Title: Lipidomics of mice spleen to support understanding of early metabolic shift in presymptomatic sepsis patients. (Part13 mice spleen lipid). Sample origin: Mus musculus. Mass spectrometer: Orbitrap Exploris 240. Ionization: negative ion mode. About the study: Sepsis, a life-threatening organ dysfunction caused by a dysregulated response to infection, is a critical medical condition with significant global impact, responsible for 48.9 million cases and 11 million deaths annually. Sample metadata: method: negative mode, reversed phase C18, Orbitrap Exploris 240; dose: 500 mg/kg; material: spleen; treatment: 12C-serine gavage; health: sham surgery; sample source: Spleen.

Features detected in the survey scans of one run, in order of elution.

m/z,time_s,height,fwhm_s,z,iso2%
701.982,100,1.2e5,4,1,74
683.057,101,4.3e5,4,1,34
567.088,101,2.4e5,4,1,36
462.299,102,3.0e5,5,1,-
637.053,102,1.3e5,7,1,35
209.834,102,1.3e5,31,-,-
533.041,104,9.9e4,4,1,19
207.837,104,3.7e5,31,-,-
205.840,104,3.7e5,29,-,-
636.031,105,1.1e5,9,-,-
568.362,106,1.3e5,5,-,-
596.009,107,3.1e5,11,-,-
502.027,108,7.0e5,4,1,21
445.079,108,4.7e5,4,1,-
221.842,108,4.6e5,32,-,-
215.868,108,2.8e5,31,-,-
541.981,108,2.2e5,4,1,57
257.819,108,1.9e5,31,-,-
506.050,108,1.7e5,4,1,49
229.874,108,1.5e5,64,-,-
440.119,108,1.4e5,3,1,48
261.892,108,1.3e5,30,-,-
303.939,108,1.2e5,30,-,-
481.969,108,7.5e5,4,1,82
219.845,108,6.7e5,32,-,-
367.185,108,2.6e5,3,1,-
440.027,108,2.3e5,4,1,19
485.963,108,1.6e5,4,1,-
606.038,108,1.5e5,9,-,-
516.079,108,1.4e5,4,-,-
523.056,108,1.3e5,4,1,22
487.125,108,1.3e5,4,1,-
552.009,108,1.2e5,4,1,-
478.093,108,1.1e5,4,-,-
531.952,108,1.1e5,4,1,87
471.941,108,1.1e5,4,1,106
517.080,108,1.0e5,4,1,-
563.069,109,3.3e5,4,1,32
581.994,109,2.3e5,4,1,47
598.007,109,2.0e5,9,-,-
571.965,109,1.1e5,5,1,70
607.077,110,3.6e5,5,1,29
626.002,110,2.7e5,5,1,62
447.063,110,1.0e5,6,1,-
217.866,112,1.8e5,31,-,-
229.920,113,1.3e5,30,-,-
657.975,113,1.2e5,4,1,-
637.088,113,1.0e5,4,1,38
255.822,114,1.7e5,31,-,-
636.349,114,1.8e5,5,1,-
228.960,114,1.2e5,54,-,-
225.897,114,1.2e5,32,-,-
698.320,115,1.5e5,5,1,-
577.084,118,5.3e5,7,1,32
596.010,118,4.2e5,5,1,-
637.052,118,2.5e5,3,-,-
367.185,118,2.2e5,5,-,-
587.978,118,1.4e5,6,-,-
585.981,118,2.3e5,6,-,-
683.005,119,7.1e5,7,-,-
693.035,119,4.4e5,7,1,-
748.045,119,2.3e5,6,1,-
594.377,119,1.5e5,6,-,-
707.012,119,1.2e5,6,-,-
681.023,119,1.1e5,5,-,-
695.976,120,8.5e5,5,1,-
203.087,120,5.9e5,6,-,-
685.003,120,5.2e5,6,1,-
668.033,120,5.2e5,7,1,-
371.066,120,4.5e5,3,-,-
719.092,120,4.4e5,6,1,43
623.109,120,4.0e5,5,1,-
203.074,120,3.2e5,3,-,-
1184.170,120,1.9e5,4,-,-
201.071,120,1.8e5,3,-,-
299.026,120,1.8e5,5,-,-
635.059,120,1.6e5,6,-,-
225.025,120,8.4e5,4,-,-
695.108,120,5.1e5,5,1,44
607.137,120,5.0e5,4,1,22
625.105,120,4.9e5,5,1,39
667.116,120,4.7e5,5,1,28
658.004,120,4.7e5,7,1,-
664.061,120,4.1e5,3,-,-
575.107,120,3.4e5,4,1,-
562.132,120,3.2e5,3,-,-
738.015,120,2.3e5,7,1,64
563.130,120,2.3e5,3,-,-
1122.191,120,2.2e5,4,1,-
1159.169,120,2.1e5,3,-,-
548.296,120,2.0e5,5,-,-
701.968,120,2.0e5,5,-,-
694.111,120,1.8e5,5,-,-
705.009,120,1.6e5,5,-,-
618.057,120,1.5e5,4,-,-
666.060,120,1.3e5,3,-,-
625.030,120,1.3e5,5,-,-
704.004,120,1.1e5,9,-,-
297.047,121,8.7e5,4,1,17
701.085,121,7.9e5,5,1,43
